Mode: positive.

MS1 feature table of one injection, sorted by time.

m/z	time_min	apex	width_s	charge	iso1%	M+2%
117.963	9.63	1.0e1	5	-	-	-
112.964	9.64	1.4e1	3	-	-	-
154.994	9.65	2.4e1	12	-	-	-
113.018	9.65	1.4e1	5	-	-	-
110.017	9.67	3.1e1	10	-	-	-
139.990	9.67	3.1e1	9	-	-	-
130.009	9.67	1.2e1	2	-	-	-
112.517	9.68	1.1e1	3	-	-	-
117.960	9.69	1.2e1	5	-	-	-
186.963	9.71	5.5e1	10	-	-	-
111.522	9.71	2.2e1	25	-	-	-
110.521	9.71	7.1e0	2	-	-	-
258.893	9.72	1.8e1	9	-	-	-
293.217	9.72	1.8e1	3	-	-	-
113.016	9.72	1.5e1	8	-	-	-
241.888	9.73	2.5e1	4	-	-	-
182.984	9.74	3.2e1	6	-	-	-
115.966	9.76	2.7e1	4	-	-	-
169.981	9.77	1.9e1	9	-	-	-
156.974	9.77	1.6e1	5	-	-	-
183.082	9.78	3.2e1	10	-	-	-
143.963	9.78	2.3e1	14	-	-	-
153.994	9.78	1.1e1	4	-	-	-
201.010	9.80	1.4e1	4	-	-	-
100.509	9.81	2.9e1	37	-	-	-
159.972	9.82	1.8e1	5	-	-	-
158.007	9.82	8.9e0	3	-	-	-
171.997	9.83	1.2e1	5	-	-	-
126.957	9.83	1.0e1	9	-	-	-
101.071	9.83	8.1e0	3	-	-	-
241.886	9.83	2.9e1	4	-	-	-
115.967	9.85	1.7e1	6	-	-	-
110.520	9.86	8.1e0	6	-	-	-
144.983	9.86	7.1e0	5	-	-	-
169.985	9.87	2.3e1	5	-	-	-
100.018	9.87	7.1e0	4	-	-	-
184.985	9.88	2.7e1	5	-	-	-
117.964	9.88	1.2e1	7	-	-	-
186.959	9.89	5.7e1	6	-	-	-
113.016	9.89	1.5e1	6	-	-	-
113.020	9.89	1.0e1	7	-	-	-
142.994	9.89	7.7e0	6	-	-	-
110.020	9.91	3.5e1	25	-	-	-
111.983	9.91	1.9e1	8	-	-	-
139.996	9.92	2.7e1	3	-	-	-
112.961	9.92	1.5e1	4	-	-	-
143.960	9.93	2.2e1	6	-	-	-
159.971	9.93	2.0e1	14	-	-	-
114.972	9.93	1.7e1	4	-	-	-
145.929	9.94	1.0e1	4	-	-	-
415.220	9.94	3.2e1	7	-	-	-
141.000	9.94	2.3e1	5	-	-	-
241.890	9.95	2.8e1	9	-	-	-
446.260	9.95	1.3e1	5	-	-	-
171.995	9.96	1.8e1	3	-	-	-
182.985	9.97	2.5e1	6	-	-	-
111.522	9.98	2.9e1	8	-	-	-
102.013	10.00	8.7e0	8	-	-	-
125.976	10.00	7.9e0	6	-	-	-
113.017	10.00	1.2e1	6	-	-	-
130.969	10.03	5.5e1	25	-	-	-
111.520	10.03	2.3e1	5	-	-	-
112.519	10.03	2.0e1	12	-	-	-
135.119	10.05	1.7e1	4	-	-	-
111.985	10.06	2.2e1	16	-	-	-
102.097	10.07	7.1e0	3	-	-	-
127.968	10.08	7.1e0	4	-	-	-
241.886	10.09	2.9e1	5	-	-	-
135.122	10.09	1.4e1	9	-	-	-
111.524	10.10	2.4e1	3	-	-	-
318.309	10.10	1.1e1	6	-	-	-
184.991	10.11	2.3e1	5	-	-	-
169.984	10.12	2.1e1	4	-	-	-
110.018	10.13	3.0e1	6	-	-	-
360.324	10.15	1.1e1	5	-	-	-
101.510	10.15	7.1e0	3	-	-	-
346.305	10.16	4.4e1	7	-	-	-
346.300	10.16	4.5e1	5	-	-	-
732.313	10.16	2.6e1	5	-	-	-
571.247	10.16	1.7e1	2	-	-	-
360.317	10.16	1.6e1	6	-	-	-
258.898	10.16	1.3e1	4	-	-	-
112.523	10.16	1.3e1	4	-	-	-
144.987	10.16	9.1e0	4	-	-	-
128.956	10.17	5.0e1	25	-	-	-
700.371	10.17	3.4e1	4	-	-	-
191.182	10.17	1.7e1	7	-	-	-
368.151	10.18	4.9e1	3	-	-	-
705.851	10.18	1.6e1	4	-	-	-
704.842	10.18	1.5e1	7	-	-	-
285.129	10.18	1.0e1	6	-	-	-
366.151	10.19	5.5e1	16	-	-	-
368.647	10.19	1.7e1	6	-	-	-
705.341	10.20	3.5e1	4	-	-	-
415.214	10.20	2.1e1	6	-	-	-
113.020	10.20	1.3e1	6	-	-	-
358.161	10.20	7.1e0	7	-	-	-
335.269	10.21	4.3e1	6	-	-	-
367.659	10.21	3.2e1	5	-	-	-
155.002	10.21	1.7e1	4	-	-	-
733.302	10.21	1.1e1	4	-	-	-
285.129	10.21	1.0e1	6	-	-	-
498.329	10.22	3.2e1	4	-	-	-
182.984	10.22	2.4e1	5	-	-	-
110.522	10.22	7.1e0	7	-	-	-
241.890	10.22	2.5e1	5	-	-	-
117.961	10.22	9.1e0	8	-	-	-
474.258	10.22	8.1e0	6	-	-	-
253.228	10.22	7.3e0	6	-	-	-
701.378	10.23	1.5e1	3	-	-	-
615.292	10.23	1.4e1	4	-	-	-
171.997	10.24	1.3e1	4	-	-	-
406.186	10.24	1.3e1	3	-	-	-
142.993	10.24	9.0e0	5	-	-	-
366.157	10.26	4.4e1	5	-	-	-
569.236	10.26	1.5e1	4	-	-	-
100.011	10.26	1.3e1	13	-	-	-
346.300	10.27	4.1e1	11	-	-	-
368.153	10.27	3.6e1	4	-	-	-
139.991	10.27	3.4e1	19	-	-	-
381.270	10.27	2.9e1	6	-	-	-
571.240	10.27	1.6e1	3	-	-	-
381.264	10.27	3.8e1	8	-	-	-
158.002	10.27	1.2e1	6	-	-	-
154.999	10.28	2.1e1	5	-	-	-
677.385	10.28	2.1e1	7	-	-	-
366.655	10.28	1.4e1	4	-	-	-
732.301	10.29	1.8e1	5	-	-	-
165.990	10.29	1.2e1	6	-	-	-
115.965	10.30	2.2e1	6	-	-	-
297.251	10.30	9.1e0	4	-	-	-
1032.546	10.31	1.9e1	5	-	-	-
111.984	10.31	1.9e1	7	-	-	-
113.017	10.31	1.4e1	5	-	-	-
139.996	10.32	2.7e1	3	-	-	-
573.246	10.32	1.0e1	5	-	-	-
186.958	10.32	4.2e1	3	-	-	-
241.884	10.32	2.6e1	5	-	-	-
169.983	10.32	1.8e1	3	-	-	-
404.346	10.32	1.4e1	7	-	-	-
277.219	10.32	1.1e1	5	-	-	-
101.071	10.33	8.1e0	5	-	-	-
390.327	10.34	3.5e1	7	-	-	-
452.253	10.34	1.2e1	4	-	-	-
499.344	10.34	7.7e0	6	-	-	-
520.924	10.35	7.1e0	2	-	-	-
140.996	10.36	2.0e1	7	-	-	-
412.210	10.36	1.3e1	7	-	-	-
286.627	10.36	1.3e1	4	-	-	-
492.278	10.38	2.6e1	8	-	-	-
135.119	10.38	1.7e1	4	-	-	-
145.935	10.38	1.0e1	5	-	-	-
241.890	10.38	2.6e1	4	-	-	-
114.974	10.38	9.1e0	3	-	-	-
111.522	10.39	2.6e1	28	-	-	-
159.973	10.40	1.4e1	9	-	-	-
186.963	10.41	5.7e1	6	-	-	-
139.992	10.41	4.7e1	7	-	-	-
169.979	10.41	1.5e1	3	-	-	-
368.156	10.42	4.8e1	6	-	-	-
732.295	10.42	4.7e1	3	-	-	-
376.320	10.42	1.1e1	5	-	-	-
277.212	10.42	7.8e0	3	-	-	-
112.967	10.43	1.2e1	5	-	-	-
741.301	10.43	1.3e1	6	-	-	-
365.653	10.43	1.2e1	6	-	-	-
128.954	10.44	4.7e1	18	-	-	-
730.805	10.44	1.5e1	3	-	-	-
515.334	10.45	5.6e1	8	-	-	-
286.127	10.45	2.1e1	3	-	-	-
728.295	10.45	2.1e1	5	-	-	-
113.015	10.45	1.4e1	5	-	-	-
366.150	10.46	5.6e1	7	-	-	-
368.149	10.46	5.2e1	7	1	28	-
677.379	10.46	4.1e1	8	-	-	-
733.293	10.46	3.5e1	5	1	52	-
702.346	10.46	1.8e1	4	-	-	-
1375.745	10.46	1.2e1	5	-	-	-
355.287	10.47	2.5e1	7	-	-	-
595.295	10.47	2.5e1	7	-	-	-
112.520	10.47	1.7e1	17	-	-	-
114.974	10.47	7.1e0	4	-	-	-
678.392	10.48	1.8e1	7	-	-	-
625.808	10.48	9.1e0	2	-	-	-
736.282	10.48	7.1e0	5	-	-	-
571.248	10.49	2.5e1	3	-	-	-
262.228	10.49	2.4e1	9	-	-	-
741.284	10.49	1.6e1	4	-	-	-
660.374	10.49	2.9e1	6	-	-	-
468.313	10.49	2.8e1	5	-	-	-
696.408	10.49	1.4e1	3	-	-	-
143.962	10.50	1.9e1	5	-	-	-
113.020	10.50	1.5e1	6	-	-	-
1153.640	10.50	1.2e1	5	-	-	-
704.841	10.51	3.3e1	4	-	-	-
115.966	10.51	2.3e1	4	-	-	-
269.178	10.51	1.6e1	6	-	-	-
813.234	10.51	8.1e0	4	-	-	-
241.885	10.52	2.4e1	7	-	-	-
772.299	10.52	9.1e0	7	-	-	-
229.139	10.52	9.1e0	5	-	-	-
1370.808	10.52	7.1e0	3	-	-	-
735.276	10.53	1.7e1	4	-	-	-
169.987	10.53	1.2e1	8	-	-	-
143.965	10.54	2.0e1	3	-	-	-
415.230	10.54	9.1e0	4	-	-	-
393.615	10.54	8.1e0	5	-	-	-
460.274	10.54	7.1e0	2	-	-	-
291.199	10.54	7.1e0	5	-	-	-
111.985	10.55	2.1e1	4	-	-	-
623.207	10.55	9.1e0	6	-	-	-
733.308	10.56	2.9e1	5	-	-	-
575.229	10.56	1.3e1	4	-	-	-
381.256	10.56	1.0e1	4	-	-	-
540.301	10.56	1.0e1	5	-	-	-
368.155	10.57	3.4e1	7	-	-	-
452.251	10.57	2.6e1	2	-	-	-
154.993	10.57	2.1e1	5	-	-	-
1153.678	10.57	1.0e1	3	-	-	-
243.889	10.57	9.1e0	6	-	-	-
186.964	10.58	4.8e1	12	-	-	-
492.282	10.59	4.8e1	13	-	-	-
241.889	10.59	2.8e1	5	-	-	-
115.968	10.59	2.3e1	5	-	-	-
240.099	10.59	1.0e1	6	-	-	-
184.988	10.60	3.3e1	8	-	-	-
117.961	10.60	1.0e1	3	-	-	-
358.156	10.60	9.1e0	6	-	-	-
100.014	10.60	1.1e1	8	-	-	-
677.389	10.61	1.5e1	14	-	-	-
156.966	10.61	9.0e0	6	-	-	-
111.987	10.63	2.9e1	4	-	-	-
262.235	10.63	1.8e1	3	-	-	-
355.286	10.63	1.8e1	5	-	-	-
704.345	10.63	1.6e1	4	-	-	-
596.302	10.63	7.1e0	6	-	-	-
617.247	10.64	2.2e1	4	-	-	-
569.240	10.64	1.3e1	5	-	-	-
182.980	10.65	2.2e1	4	-	-	-
159.972	10.65	1.5e1	5	-	-	-
159.967	10.66	1.2e1	7	-	-	-
139.989	10.67	3.0e1	8	-	-	-
367.649	10.67	2.4e1	4	-	-	-
169.983	10.68	1.4e1	7	-	-	-
144.990	10.68	1.2e1	4	-	-	-
100.010	10.69	1.1e1	5	-	-	-
453.245	10.69	9.4e0	5	-	-	-
130.969	10.70	3.8e1	11	-	-	-
705.340	10.70	2.3e1	10	-	-	-
100.014	10.70	8.1e0	5	-	-	-
659.366	10.71	2.2e1	8	-	-	-
112.520	10.71	1.4e1	8	-	-	-
113.016	10.71	1.2e1	6	-	-	-
497.315	10.71	3.1e1	3	-	-	-
241.893	10.72	3.2e1	7	-	-	-
728.313	10.72	1.2e1	6	-	-	-
101.077	10.72	9.9e0	4	-	-	-
143.962	10.73	1.8e1	7	-	-	-
112.960	10.73	1.5e1	8	-	-	-
171.994	10.73	1.4e1	2	-	-	-
153.990	10.73	1.2e1	4	-	-	-
573.246	10.74	9.1e0	4	-	-	-
117.963	10.75	1.3e1	7	-	-	-
368.654	10.75	1.1e1	4	-	-	-
358.161	10.76	7.1e0	4	-	-	-
733.306	10.77	2.3e1	3	-	-	-
367.151	10.78	5.1e1	5	-	-	-
154.991	10.78	2.1e1	2	-	-	-
571.244	10.78	1.2e1	3	-	-	-
286.630	10.78	1.2e1	6	-	-	-
596.311	10.78	9.2e0	5	-	-	-
477.285	10.79	4.9e1	11	-	-	-
184.984	10.79	2.7e1	5	-	-	-
366.141	10.79	1.5e1	3	-	-	-
649.216	10.80	1.1e1	4	-	-	-
617.257	10.81	1.9e1	3	-	-	-
478.300	10.81	9.1e0	5	-	-	-
595.289	10.82	2.2e1	5	-	-	-
114.971	10.82	8.1e0	3	-	-	-
135.121	10.82	8.1e0	2	-	-	-
577.277	10.82	4.2e1	3	-	-	-
349.148	10.82	1.1e1	4	-	-	-
130.970	10.83	3.6e1	5	-	-	-
492.279	10.83	2.2e1	10	-	-	-
578.291	10.83	1.8e1	7	-	-	-
110.020	10.84	4.0e1	58	-	-	-
112.518	10.84	1.3e1	5	-	-	-
458.270	10.84	9.1e0	4	-	-	-
333.146	10.85	1.5e1	10	-	-	-
276.206	10.85	1.3e1	3	-	-	-
258.900	10.86	1.7e1	6	-	-	-
112.521	10.87	1.2e1	5	-	-	-
101.070	10.87	7.1e0	4	-	-	-
113.018	10.89	1.8e1	17	-	-	-
186.961	10.91	4.4e1	8	-	-	-
130.970	10.91	3.7e1	29	-	-	-
331.144	10.91	2.0e1	7	-	-	-
130.014	10.91	1.3e1	3	-	-	-
115.968	10.93	2.6e1	12	-	-	-
111.525	10.93	2.0e1	7	-	-	-
102.096	10.93	7.1e0	5	-	-	-
528.230	10.93	1.1e1	3	-	-	-
144.984	10.93	9.5e0	3	-	-	-
559.171	10.94	2.1e1	3	-	-	-
595.301	10.94	1.6e1	6	-	-	-
279.072	10.94	1.3e1	3	-	-	-
701.377	10.94	1.0e1	7	-	-	-
1009.518	10.94	1.0e1	7	-	-	-
367.160	10.95	7.1e0	4	-	-	-
112.517	10.97	1.8e1	4	-	-	-
140.961	10.98	1.2e1	3	-	-	-
110.523	10.98	7.1e0	4	-	-	-
186.964	10.98	5.2e1	9	-	-	-
469.240	10.98	2.5e1	3	-	-	-
696.430	11.00	7.2e0	3	-	-	-
154.993	11.01	2.0e1	5	-	-	-
128.955	11.02	5.3e1	29	-	-	-
279.086	11.02	9.8e0	4	-	-	-
487.253	11.03	4.1e1	3	-	-	-
241.894	11.03	3.4e1	7	-	-	-
140.998	11.03	1.5e1	5	-	-	-
578.329	11.03	9.5e0	5	-	-	-
469.124	11.04	8.7e0	4	-	-	-
351.159	11.06	1.7e1	7	-	-	-
279.226	11.06	1.3e1	3	-	-	-
112.959	11.06	1.0e1	4	-	-	-
480.303	11.07	3.3e1	7	-	-	-
263.242	11.07	1.1e1	3	-	-	-
184.993	11.08	3.2e1	6	-	-	-
561.274	11.09	3.1e1	6	-	-	-
410.194	11.09	9.1e0	4	-	-	-
117.961	11.09	7.2e0	7	-	-	-
505.269	11.10	4.9e1	4	-	-	-
487.258	11.10	4.6e1	5	-	-	-
577.276	11.10	3.0e1	3	-	-	-
333.137	11.10	1.2e1	5	-	-	-
145.956	11.10	1.2e1	4	-	-	-
144.994	11.10	9.1e0	4	-	-	-
353.162	11.11	8.1e0	4	-	-	-
111.523	11.13	3.1e1	6	-	-	-
633.202	11.14	4.9e1	2	-	-	-
113.019	11.14	1.4e1	8	-	-	-
578.281	11.14	1.0e1	4	-	-	-
580.293	11.15	5.5e1	12	-	-	-
128.953	11.15	3.6e1	11	-	-	-
159.968	11.15	1.2e1	3	-	-	-
139.991	11.16	4.6e1	24	-	-	-
143.965	11.16	2.8e1	12	-	-	-
115.964	11.16	2.2e1	8	-	-	-
140.997	11.16	1.8e1	8	-	-	-
288.631	11.16	1.2e1	6	-	-	-
597.328	11.16	9.1e0	4	-	-	-
184.988	11.17	4.9e1	10	-	-	-
453.259	11.18	1.4e1	5	-	-	-
171.996	11.18	9.1e0	4	-	-	-
355.291	11.19	7.1e0	5	-	-	-
224.003	11.20	1.1e1	3	-	-	-
101.508	11.20	7.8e0	4	-	-	-
182.989	11.20	1.9e1	4	-	-	-
113.015	11.21	1.3e1	5	-	-	-
337.278	11.22	5.5e1	7	-	-	-
261.228	11.23	3.4e1	6	-	-	-
470.242	11.23	2.4e1	5	-	-	-
100.015	11.23	1.3e1	7	-	-	-
537.312	11.24	4.9e1	7	-	-	-
497.316	11.24	4.7e1	10	-	-	-
532.347	11.24	2.2e1	4	-	-	-
138.981	11.24	7.1e0	3	-	-	-
561.180	11.25	3.0e1	5	-	-	-
506.264	11.25	2.7e1	6	-	-	-
568.243	11.25	2.3e1	6	-	-	-
243.894	11.25	1.4e1	6	-	-	-
337.283	11.26	4.7e1	5	-	-	-
600.174	11.26	1.9e1	4	-	-	-
558.175	11.26	5.6e1	7	-	-	-
300.988	11.26	1.6e1	4	-	-	-
117.965	11.26	1.0e1	3	-	-	-
241.203	11.27	1.7e1	4	-	-	-
111.985	11.27	1.5e1	6	-	-	-
368.164	11.27	1.0e1	5	-	-	-
159.977	11.27	9.1e0	4	-	-	-
169.984	11.28	1.8e1	6	-	-	-
262.227	11.28	8.1e0	4	-	-	-
443.185	11.28	7.1e0	5	-	-	-
527.241	11.29	5.0e1	7	-	-	-
259.216	11.29	3.4e1	4	-	-	-
507.282	11.30	4.8e1	4	-	-	-
467.132	11.30	2.8e1	6	-	-	-
240.104	11.30	1.5e1	3	-	-	-
184.992	11.31	3.0e1	5	-	-	-
1064.469	11.31	1.2e1	6	-	-	-
982.560	11.31	3.7e1	9	-	-	-
1011.538	11.31	2.0e1	5	-	-	-
240.098	11.31	1.6e1	7	-	-	-
561.182	11.32	3.7e1	4	-	-	-
535.231	11.32	1.3e1	3	-	-	-
111.983	11.33	1.7e1	11	-	-	-
101.076	11.33	9.9e0	7	-	-	-
453.228	11.33	7.1e0	3	-	-	-
261.228	11.34	2.4e1	5	-	-	-
